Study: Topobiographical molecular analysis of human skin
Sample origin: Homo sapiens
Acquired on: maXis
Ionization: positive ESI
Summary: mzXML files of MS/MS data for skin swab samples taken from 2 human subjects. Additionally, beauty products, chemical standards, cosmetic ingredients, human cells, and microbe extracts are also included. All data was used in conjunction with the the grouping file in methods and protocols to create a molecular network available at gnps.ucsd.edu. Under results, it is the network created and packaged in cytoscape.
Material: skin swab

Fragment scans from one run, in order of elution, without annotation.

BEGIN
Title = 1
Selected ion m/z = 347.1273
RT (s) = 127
Ion m/z	int
185.081	100
125.059	20
110.036	19
153.055	17
211.076	16
127.040	13
154.060	11
111.041	10
164.075	10
126.067	9
155.038	9
237.073	9
139.044	9
164.048	8
165.073	8
291.114	8
107.085	8
137.059	8
END

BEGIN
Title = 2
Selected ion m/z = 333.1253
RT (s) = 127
Ion m/z	int
149.059	100
105.034	44
167.070	39
150.061	22
137.058	11
132.983	9
249.002	9
315.110	9
315.135	9
189.032	8
185.060	8
267.153	8
98.970	7
134.990	7
168.052	7
109.065	7
201.104	7
304.126	7
END

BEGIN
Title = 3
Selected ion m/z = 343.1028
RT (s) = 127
Ion m/z	int
163.074	100
105.033	15
164.077	10
106.037	6
323.258	5
116.065	5
314.218	4
315.117	4
317.104	4
109.065	4
265.146	4
270.151	4
104.058	4
165.055	4
293.101	4
301.141	4
123.040	4
218.059	4
END

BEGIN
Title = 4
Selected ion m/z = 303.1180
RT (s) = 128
Ion m/z	int
137.059	100
122.035	23
285.273	15
138.064	14
91.053	10
94.041	8
274.107	8
264.935	7
153.054	7
153.126	7
108.021	6
170.073	6
220.078	6
225.118	6
111.038	6
181.059	6
185.076	6
247.245	6
END

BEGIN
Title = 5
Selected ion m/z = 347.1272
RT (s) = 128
Ion m/z	int
185.080	100
153.054	27
186.083	24
125.061	21
110.035	17
139.039	14
123.044	12
154.063	12
163.078	11
127.038	11
291.103	10
164.077	10
170.057	8
205.034	8
95.010	8
243.052	8
187.080	7
216.032	7
END

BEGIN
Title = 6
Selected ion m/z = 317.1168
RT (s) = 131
Ion m/z	int
149.059	100
105.033	30
197.081	26
263.089	23
106.036	14
209.079	10
150.063	10
194.057	9
252.092	8
274.077	8
112.012	7
135.052	7
221.083	7
251.088	7
283.154	7
171.058	7
177.128	6
264.091	6
END

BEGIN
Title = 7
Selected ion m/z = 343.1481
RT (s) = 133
Ion m/z	int
163.074	100
105.033	51
164.075	15
341.268	7
181.051	7
155.070	6
309.106	6
305.170	6
299.043	5
177.006	5
227.107	5
165.081	5
216.047	5
106.035	4
229.030	4
277.107	4
340.215	4
123.043	4
END

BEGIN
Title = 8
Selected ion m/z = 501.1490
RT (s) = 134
Ion m/z	int
137.060	100
271.097	55
498.145	54
489.224	39
151.083	31
283.053	31
148.987	30
251.093	30
420.012	30
149.051	29
316.089	28
499.289	28
117.048	26
155.108	26
381.244	26
227.127	25
238.790	25
273.054	25
END

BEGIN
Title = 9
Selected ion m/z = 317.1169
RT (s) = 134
Ion m/z	int
149.059	100
105.034	45
197.078	34
194.056	32
227.091	28
209.077	27
263.090	22
251.089	20
121.024	17
198.079	16
235.096	14
283.093	13
281.105	13
150.063	12
185.077	12
177.059	12
195.063	10
139.040	9
END

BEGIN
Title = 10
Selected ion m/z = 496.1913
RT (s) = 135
Ion m/z	int
185.080	100
227.090	39
209.079	38
317.123	38
281.099	34
154.064	28
133.049	22
125.059	14
153.052	13
347.132	13
299.109	12
182.065	12
309.127	10
155.060	9
186.086	9
263.095	9
406.110	8
418.221	8
END

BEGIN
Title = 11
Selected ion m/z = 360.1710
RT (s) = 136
Ion m/z	int
163.075	100
105.034	51
164.078	24
264.014	8
131.046	8
109.025	7
205.085	7
147.032	7
167.072	7
301.050	7
158.111	7
232.073	7
259.043	7
295.048	7
106.039	6
177.085	6
263.071	6
105.068	6
END

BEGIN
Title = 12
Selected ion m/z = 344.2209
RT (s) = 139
Ion m/z	int
163.075	100
105.033	56
181.049	11
298.102	8
164.080	8
106.038	7
342.201	7
91.053	7
309.125	7
166.084	6
194.051	6
291.120	6
152.065	6
301.175	6
327.169	6
107.050	6
157.057	6
127.039	6
END

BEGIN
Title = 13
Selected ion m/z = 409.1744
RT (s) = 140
Ion m/z	int
366.131	100
133.070	76
347.259	76
369.676	76
342.662	73
347.107	73
139.006	70
149.059	70
205.082	68
387.215	68
267.085	65
321.224	65
351.037	65
233.104	62
247.077	62
302.070	62
183.061	59
184.069	59
END

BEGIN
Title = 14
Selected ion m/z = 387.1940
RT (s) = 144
Ion m/z	int
207.137	100
123.080	19
149.094	17
161.132	15
208.137	13
163.108	12
135.113	11
119.085	10
113.060	10
165.129	9
179.141	9
133.082	9
257.071	9
190.132	9
105.067	8
189.127	8
291.090	6
298.119	6
END

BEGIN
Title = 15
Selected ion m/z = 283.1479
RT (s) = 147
Ion m/z	int
283.151	100
281.135	27
265.138	20
251.088	8
98.976	7
181.048	7
281.093	7
243.034	6
263.166	6
127.105	6
140.103	6
103.074	5
195.011	5
105.033	5
106.073	5
168.147	5
223.127	5
227.082	5
END

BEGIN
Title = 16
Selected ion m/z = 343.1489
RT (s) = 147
Ion m/z	int
163.075	100
105.032	36
181.048	15
164.076	11
341.192	9
325.084	8
309.113	6
241.147	6
153.055	6
246.084	5
211.171	4
133.068	4
182.091	4
205.119	4
323.177	4
151.071	4
236.095	4
243.049	4
END

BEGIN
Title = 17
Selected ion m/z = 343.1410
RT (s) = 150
Ion m/z	int
163.076	100
105.033	39
181.048	22
164.078	15
341.189	11
309.114	9
137.059	8
325.102	7
106.027	6
249.058	6
271.136	6
299.120	6
97.032	6
168.999	6
211.151	6
168.006	6
227.121	6
108.023	5
END

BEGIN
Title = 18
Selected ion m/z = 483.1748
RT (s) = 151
Ion m/z	int
483.181	100
315.122	31
137.060	26
181.049	17
283.143	11
194.081	10
267.153	9
253.148	8
283.087	8
243.105	7
272.155	7
182.054	7
317.102	7
138.065	7
168.055	7
392.155	7
404.131	7
181.084	7
END

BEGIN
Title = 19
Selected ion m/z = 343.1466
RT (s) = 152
Ion m/z	int
163.075	100
105.032	47
164.077	19
181.049	12
137.059	11
199.058	8
202.071	8
309.114	8
341.201	8
273.090	8
249.098	7
106.037	7
211.077	7
327.076	6
272.982	5
153.048	5
225.086	5
140.044	5
END

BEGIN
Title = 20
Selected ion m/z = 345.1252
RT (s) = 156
Ion m/z	int
163.075	100
105.031	43
106.038	20
164.077	17
181.049	17
182.057	9
199.063	9
137.056	8
310.105	8
211.079	7
263.105	7
219.076	7
237.094	7
314.112	6
225.092	6
309.108	6
165.071	5
170.993	5
END

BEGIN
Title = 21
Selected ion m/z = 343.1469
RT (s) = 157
Ion m/z	int
163.074	100
105.032	39
164.078	23
181.046	22
225.092	19
325.094	19
211.072	17
263.102	17
97.029	11
192.092	11
273.113	11
137.053	10
309.104	10
106.036	9
263.126	8
192.068	8
128.061	7
223.074	7
END

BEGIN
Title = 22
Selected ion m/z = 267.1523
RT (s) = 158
Ion m/z	int
267.156	100
249.112	99
265.104	31
115.053	28
265.139	26
205.086	25
250.113	23
144.054	22
207.099	21
219.102	19
181.084	19
187.074	17
231.102	16
208.102	16
265.256	16
235.090	14
159.082	13
190.060	13
END

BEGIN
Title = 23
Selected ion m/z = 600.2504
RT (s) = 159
Ion m/z	int
249.111	100
267.123	65
250.115	28
365.133	23
265.104	22
337.104	18
173.056	16
159.080	15
181.051	14
401.164	14
167.071	13
190.060	13
405.181	13
423.196	12
205.088	11
339.174	11
203.057	10
234.089	10
END

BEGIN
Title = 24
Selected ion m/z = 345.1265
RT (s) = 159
Ion m/z	int
163.075	100
211.075	25
181.048	23
105.032	18
164.078	15
291.101	15
225.089	13
309.109	13
263.103	8
212.076	7
273.087	6
137.060	6
258.085	6
292.102	5
283.086	4
295.188	4
106.036	4
178.075	4
END

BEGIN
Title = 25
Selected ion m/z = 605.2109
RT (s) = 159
Ion m/z	int
365.133	100
603.205	69
337.104	60
265.143	48
366.135	40
250.112	38
267.159	36
267.126	34
249.110	29
291.113	27
439.126	27
602.228	27
169.059	26
233.110	25
149.062	24
603.702	24
105.033	23
244.119	22
END

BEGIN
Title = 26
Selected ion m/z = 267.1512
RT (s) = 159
Ion m/z	int
249.111	100
128.061	18
250.113	14
144.055	12
265.141	12
115.054	11
141.071	9
187.076	8
231.098	7
129.070	5
220.104	5
127.057	5
131.086	4
249.042	4
117.069	4
130.078	4
189.090	4
247.133	4
END

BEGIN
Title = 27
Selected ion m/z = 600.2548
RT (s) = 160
Ion m/z	int
249.110	100
267.122	51
250.114	17
251.129	16
187.075	14
365.137	14
204.076	12
401.164	11
268.126	10
205.084	8
269.136	8
265.110	7
133.102	7
159.081	6
337.103	6
189.088	6
429.164	6
201.054	6
END

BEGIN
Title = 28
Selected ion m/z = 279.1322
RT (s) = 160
Ion m/z	int
237.089	100
211.075	92
225.089	57
259.206	43
277.140	38
116.060	37
186.059	28
129.068	27
235.078	27
127.040	26
127.080	26
179.077	26
191.076	26
131.050	25
238.167	25
243.157	25
258.088	25
168.055	24
END

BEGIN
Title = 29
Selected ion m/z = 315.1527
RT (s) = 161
Ion m/z	int
149.059	100
279.137	88
105.033	41
280.139	30
211.073	26
253.122	18
237.090	16
297.146	12
241.086	12
225.087	11
117.070	10
277.121	10
150.061	9
107.049	9
123.044	8
251.111	8
155.093	7
242.089	7
END

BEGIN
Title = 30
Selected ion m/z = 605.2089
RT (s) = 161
Ion m/z	int
605.217	100
267.158	28
337.104	26
603.202	24
297.140	14
365.133	14
291.112	13
249.115	12
444.115	11
233.083	11
327.098	11
365.194	11
198.088	10
227.163	10
246.077	10
411.112	10
167.065	9
260.109	9
END

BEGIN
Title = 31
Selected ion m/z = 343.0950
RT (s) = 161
Ion m/z	int
163.075	100
181.048	57
105.033	46
164.077	14
199.059	9
110.037	9
182.055	9
181.084	8
125.029	7
325.084	6
327.368	6
316.107	6
91.055	5
144.063	5
152.111	5
129.071	5
183.055	5
201.082	5
END

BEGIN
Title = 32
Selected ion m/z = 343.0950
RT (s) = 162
Ion m/z	int
163.075	100
105.034	54
181.048	52
164.077	27
137.061	15
193.053	12
123.046	11
182.053	9
195.102	9
153.090	8
343.098	8
341.192	8
325.089	7
155.024	6
99.041	6
119.087	6
167.103	6
125.062	6
END

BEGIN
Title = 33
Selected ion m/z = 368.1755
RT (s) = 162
Ion m/z	int
366.138	100
365.133	68
236.136	42
237.142	17
165.127	17
148.050	14
149.052	11
267.183	11
120.055	10
133.100	10
150.061	10
191.080	10
237.995	10
342.176	10
349.203	10
135.075	9
234.213	9
270.044	9
END

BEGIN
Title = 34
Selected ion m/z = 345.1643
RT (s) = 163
Ion m/z	int
163.075	100
105.033	54
181.048	31
164.079	17
317.111	11
137.058	10
182.054	9
199.059	7
165.081	7
304.095	6
343.166	6
90.945	6
140.043	6
189.019	6
201.073	6
118.981	6
155.071	6
207.109	5
END

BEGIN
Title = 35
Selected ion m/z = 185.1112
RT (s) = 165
Ion m/z	int
185.114	100
149.094	12
183.096	11
123.042	10
165.087	9
169.082	8
123.078	7
125.986	7
141.957	7
97.968	7
155.068	7
160.075	6
122.107	5
150.056	5
151.070	5
168.057	5
167.118	5
114.973	5
END

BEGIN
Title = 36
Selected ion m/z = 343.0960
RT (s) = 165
Ion m/z	int
163.075	100
105.032	51
181.048	40
164.078	21
137.058	21
325.085	15
185.114	11
182.052	11
341.198	10
122.032	9
268.106	9
133.063	9
199.062	9
191.034	8
169.123	7
221.048	7
225.115	7
163.029	7
END

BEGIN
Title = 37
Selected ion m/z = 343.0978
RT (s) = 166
Ion m/z	int
163.074	100
181.049	88
105.033	68
164.078	32
325.087	13
182.046	12
287.165	11
185.113	11
151.071	10
341.156	10
147.083	9
198.057	9
290.076	9
232.143	8
122.043	8
107.087	8
181.121	7
94.040	7
END

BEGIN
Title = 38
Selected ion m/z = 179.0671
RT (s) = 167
Ion m/z	int
147.044	100
107.069	98
179.069	96
163.131	74
161.057	33
164.137	32
133.102	32
154.072	25
121.097	23
95.903	22
167.100	22
171.065	21
119.051	20
137.098	20
161.997	20
125.062	19
145.014	19
91.052	18
END

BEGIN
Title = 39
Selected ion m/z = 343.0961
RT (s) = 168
Ion m/z	int
181.049	100
163.075	79
105.033	43
325.090	21
164.078	21
182.052	14
155.069	13
140.045	13
343.099	13
153.054	10
137.059	10
326.090	9
199.062	8
341.192	8
125.023	7
138.028	5
145.050	5
97.027	5
END

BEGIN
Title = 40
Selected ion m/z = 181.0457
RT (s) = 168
Ion m/z	int
181.049	100
179.070	29
163.131	25
147.043	23
107.070	20
161.059	18
153.053	14
125.057	12
113.966	8
149.051	8
105.070	7
123.005	6
108.076	6
162.054	6
125.075	6
141.062	5
141.039	5
141.126	5
END

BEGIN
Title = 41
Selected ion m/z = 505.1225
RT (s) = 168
Ion m/z	int
211.170	100
267.159	67
265.144	49
137.097	44
209.151	41
115.039	40
149.134	37
364.100	37
193.061	35
341.161	33
135.117	32
154.063	32
185.114	32
280.080	32
151.115	30
257.095	29
489.110	29
105.070	28
END

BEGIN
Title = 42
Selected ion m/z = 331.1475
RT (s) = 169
Ion m/z	int
149.060	100
287.128	23
105.035	21
237.090	15
314.144	15
285.115	14
311.128	12
95.048	11
303.086	11
251.093	11
151.075	10
302.135	10
301.137	10
253.088	9
223.077	9
255.105	9
151.947	8
223.126	8
END

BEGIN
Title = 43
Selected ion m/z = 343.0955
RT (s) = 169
Ion m/z	int
163.074	100
105.033	53
181.049	44
164.077	20
341.196	14
165.081	10
123.007	9
151.076	8
125.022	8
211.070	8
343.093	8
325.091	7
191.032	7
199.058	7
109.068	6
283.126	6
103.052	6
110.039	6
END

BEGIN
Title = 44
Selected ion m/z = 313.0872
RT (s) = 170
Ion m/z	int
149.060	100
105.034	27
107.047	14
133.066	14
311.214	13
125.093	13
152.039	13
189.125	11
237.090	11
277.119	11
150.064	10
195.105	10
145.155	9
299.099	9
202.101	9
257.066	9
175.143	8
165.071	8
END

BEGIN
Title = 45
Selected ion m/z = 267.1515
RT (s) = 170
Ion m/z	int
249.112	100
265.139	24
173.063	15
250.114	15
219.098	13
249.147	12
191.103	11
217.089	10
174.983	9
216.073	9
174.060	9
247.087	8
143.079	8
99.045	8
190.069	8
233.150	7
237.113	7
97.061	7
END

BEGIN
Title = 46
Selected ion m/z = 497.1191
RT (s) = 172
Ion m/z	int
181.048	100
337.104	31
199.059	18
325.092	18
343.099	18
182.052	12
267.153	9
110.038	9
138.030	8
251.124	7
345.133	6
153.054	6
495.182	6
293.135	5
171.064	5
338.116	5
151.040	5
349.117	4
END

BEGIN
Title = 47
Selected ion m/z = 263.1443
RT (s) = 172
Ion m/z	int
227.163	100
227.128	27
245.136	27
228.168	26
246.144	19
235.098	19
209.152	18
261.107	17
109.099	16
235.065	14
151.111	13
171.100	12
123.077	12
205.083	11
116.967	10
177.101	10
182.110	10
195.105	10
END

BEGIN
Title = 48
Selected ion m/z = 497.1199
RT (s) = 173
Ion m/z	int
181.048	100
337.101	95
495.183	26
267.152	26
343.103	24
281.154	21
122.032	16
199.061	14
338.105	14
182.051	13
153.055	10
299.157	10
367.092	10
425.129	10
381.675	9
352.103	9
160.047	9
415.129	9
END

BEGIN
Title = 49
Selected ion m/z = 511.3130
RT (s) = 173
Ion m/z	int
267.156	100
181.048	27
268.160	25
151.038	8
143.116	8
343.103	8
344.097	8
235.106	6
463.175	6
325.100	5
351.149	5
411.152	5
171.065	5
265.138	5
346.121	5
138.065	5
223.089	5
247.098	5
END

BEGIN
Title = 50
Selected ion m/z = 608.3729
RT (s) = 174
Ion m/z	int
267.156	100
365.134	28
591.365	15
268.159	12
123.042	8
221.145	8
366.131	7
217.086	5
494.321	5
103.058	5
253.145	5
265.109	5
368.218	5
415.129	5
426.171	5
543.319	5
210.026	5
242.055	5
END

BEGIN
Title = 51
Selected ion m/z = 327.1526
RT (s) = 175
Ion m/z	int
163.074	100
137.059	95
285.277	69
295.132	40
211.075	39
133.064	37
325.200	32
291.098	31
311.127	28
309.108	21
264.112	20
325.157	20
151.073	19
122.036	18
138.062	17
155.066	17
261.040	17
296.134	17
END

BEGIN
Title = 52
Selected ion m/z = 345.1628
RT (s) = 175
Ion m/z	int
163.076	100
137.058	54
185.114	39
105.033	22
164.078	21
181.049	21
295.133	16
133.064	13
122.036	11
103.052	9
115.053	9
94.039	8
131.049	8
151.074	8
296.135	8
327.160	7
138.064	7
106.036	6
END

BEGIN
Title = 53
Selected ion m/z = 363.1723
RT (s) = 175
Ion m/z	int
163.075	100
137.059	88
164.078	67
295.133	43
105.034	40
162.066	26
204.115	26
122.035	25
133.063	25
203.107	24
94.038	23
161.060	22
284.691	21
131.050	19
180.073	17
198.068	17
243.100	17
143.050	16
END

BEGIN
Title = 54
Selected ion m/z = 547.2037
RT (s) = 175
Ion m/z	int
267.154	100
307.148	93
285.129	75
245.068	42
227.057	41
365.142	39
337.099	37
305.137	36
149.059	30
324.106	30
526.993	30
137.058	28
283.153	28
527.495	28
177.048	27
321.113	27
183.107	26
210.079	26
END

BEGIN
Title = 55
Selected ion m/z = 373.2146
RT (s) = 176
Ion m/z	int
211.168	100
191.142	61
193.156	44
133.100	36
209.152	34
175.146	24
119.085	21
135.117	19
137.095	17
185.112	16
109.102	12
192.144	11
149.059	10
152.109	10
194.160	10
212.170	9
136.117	8
341.151	8
END

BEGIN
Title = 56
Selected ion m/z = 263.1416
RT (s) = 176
Ion m/z	int
245.138	100
227.126	85
171.102	77
209.154	49
125.095	48
189.113	44
227.163	29
210.154	22
153.092	17
143.103	15
111.078	14
246.137	14
175.035	13
127.111	12
173.059	11
217.059	11
228.131	10
208.138	9
END

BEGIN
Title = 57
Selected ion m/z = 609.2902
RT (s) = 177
Ion m/z	int
267.155	100
268.163	17
365.136	14
365.189	9
338.111	8
137.059	7
367.184	7
205.088	6
293.129	6
265.136	6
366.137	5
285.131	5
377.920	5
299.680	5
176.039	5
459.160	4
482.296	4
245.071	4
END

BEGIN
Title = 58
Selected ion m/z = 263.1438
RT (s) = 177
Ion m/z	int
245.136	100
227.126	75
171.102	47
125.094	40
205.084	38
209.152	34
228.129	25
189.113	25
227.164	22
208.140	16
190.058	15
153.089	14
173.054	14
210.158	14
261.110	14
172.107	12
235.093	11
171.068	11
END

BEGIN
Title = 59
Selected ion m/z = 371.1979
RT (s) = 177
Ion m/z	int
209.152	100
191.142	96
133.101	91
211.169	68
369.222	45
121.101	32
137.096	32
175.149	27
185.112	24
210.155	23
134.103	18
192.143	17
95.082	17
145.051	16
105.069	16
149.134	15
135.078	14
107.086	13
END

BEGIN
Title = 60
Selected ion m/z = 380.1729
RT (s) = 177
Ion m/z	int
248.138	100
150.067	35
249.143	15
149.060	13
121.061	10
324.185	10
107.089	10
211.044	10
189.084	9
189.110	9
216.079	9
229.051	9
345.172	9
151.071	8
258.138	8
264.146	8
129.024	8
242.012	8
END

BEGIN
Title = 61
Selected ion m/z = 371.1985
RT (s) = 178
Ion m/z	int
133.101	100
191.142	93
211.168	58
209.152	45
369.222	37
137.095	36
237.141	16
107.084	16
135.116	13
193.156	13
109.101	12
175.145	12
122.075	12
121.101	10
192.145	9
149.134	8
210.155	8
123.115	8
END

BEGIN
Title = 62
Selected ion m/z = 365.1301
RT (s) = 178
Ion m/z	int
365.135	100
236.137	11
218.128	6
252.108	3
306.147	3
285.278	3
169.087	3
308.147	3
286.084	3
139.114	3
279.153	3
189.087	2
225.100	2
237.150	2
315.078	2
137.058	2
169.048	2
214.082	2
END

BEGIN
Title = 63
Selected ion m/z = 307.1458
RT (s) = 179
Ion m/z	int
307.150	100
291.101	17
305.133	11
211.071	10
159.050	9
178.073	8
195.110	7
224.078	7
263.106	7
125.055	7
201.076	7
160.122	7
226.076	7
270.014	7
111.043	7
217.124	7
141.094	6
161.097	6
END

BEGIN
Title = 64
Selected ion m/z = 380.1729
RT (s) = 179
Ion m/z	int
248.138	100
249.143	18
150.065	18
149.060	13
189.124	11
111.042	8
121.064	8
361.227	7
365.197	7
191.071	7
288.065	7
318.869	7
372.168	7
378.204	6
91.053	6
105.027	6
178.063	6
327.123	6
END

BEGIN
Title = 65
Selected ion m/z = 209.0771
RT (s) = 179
Ion m/z	int
177.052	100
209.080	99
191.069	49
149.057	24
145.030	19
178.059	17
181.084	15
105.034	14
103.055	13
131.048	12
119.051	11
93.070	10
151.074	10
122.069	9
148.047	9
153.052	9
167.034	9
121.063	9
END

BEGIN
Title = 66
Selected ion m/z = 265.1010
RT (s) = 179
Ion m/z	int
209.117	100
205.082	89
173.058	68
225.095	67
249.145	61
145.063	59
206.088	54
217.084	50
190.064	49
155.103	48
117.070	46
115.053	39
187.107	37
203.073	34
245.117	34
93.068	33
121.028	33
149.094	33
END

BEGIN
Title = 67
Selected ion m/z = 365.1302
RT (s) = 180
Ion m/z	int
365.134	100
236.139	16
218.128	6
148.049	4
283.093	3
215.072	3
268.093	3
167.073	3
249.027	3
128.999	3
263.099	3
363.135	3
251.070	3
347.040	3
363.173	3
301.055	3
163.071	3
327.130	3
END

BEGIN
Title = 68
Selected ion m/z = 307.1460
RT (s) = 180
Ion m/z	int
211.074	100
291.103	89
263.104	51
305.137	49
202.076	31
205.122	29
216.088	27
268.100	22
190.077	21
203.015	21
178.078	20
301.103	20
139.044	20
165.082	20
168.058	20
207.074	20
218.074	20
244.091	20
END

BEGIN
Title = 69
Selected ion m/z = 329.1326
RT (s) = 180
Ion m/z	int
211.075	100
291.101	75
149.059	69
309.112	46
293.112	32
263.105	30
292.102	28
311.126	28
212.076	24
219.078	20
237.092	19
189.071	19
253.080	17
202.075	17
105.034	16
310.116	15
199.074	15
203.080	15
END

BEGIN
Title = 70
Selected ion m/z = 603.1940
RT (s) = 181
Ion m/z	int
415.161	100
197.082	47
265.106	42
245.066	27
227.060	26
265.137	26
365.136	25
337.106	22
209.042	20
356.125	19
366.128	19
115.058	18
266.110	18
205.087	18
558.842	17
120.087	16
181.046	16
264.932	16
END

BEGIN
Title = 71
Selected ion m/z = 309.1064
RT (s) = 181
Ion m/z	int
307.149	100
291.099	10
193.041	9
211.073	7
208.135	5
237.113	5
262.095	5
152.061	5
163.112	5
241.094	5
277.067	5
216.989	5
237.134	5
113.062	4
155.004	4
199.107	4
261.034	4
274.110	4
END

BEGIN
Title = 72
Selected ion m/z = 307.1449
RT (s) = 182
Ion m/z	int
305.136	100
127.039	52
305.177	38
105.036	34
173.019	33
161.102	32
151.073	30
93.072	27
109.067	27
124.010	27
131.073	26
178.076	26
189.107	26
212.085	26
234.149	26
244.098	26
185.079	25
187.145	24
END

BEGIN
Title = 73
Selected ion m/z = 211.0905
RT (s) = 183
Ion m/z	int
211.093	100
149.060	23
175.147	18
167.070	17
178.056	15
123.079	15
148.051	14
133.100	12
138.063	12
150.061	12
108.058	11
166.055	11
151.039	11
152.035	11
174.069	11
121.103	10
153.093	10
209.113	10
END

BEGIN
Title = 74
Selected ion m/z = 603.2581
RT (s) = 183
Ion m/z	int
415.163	100
245.069	51
227.059	48
209.048	28
416.163	25
263.077	17
365.136	14
246.072	8
433.171	6
105.035	6
434.176	5
122.032	5
309.168	5
431.151	5
118.052	5
210.054	5
281.088	5
228.062	4
END
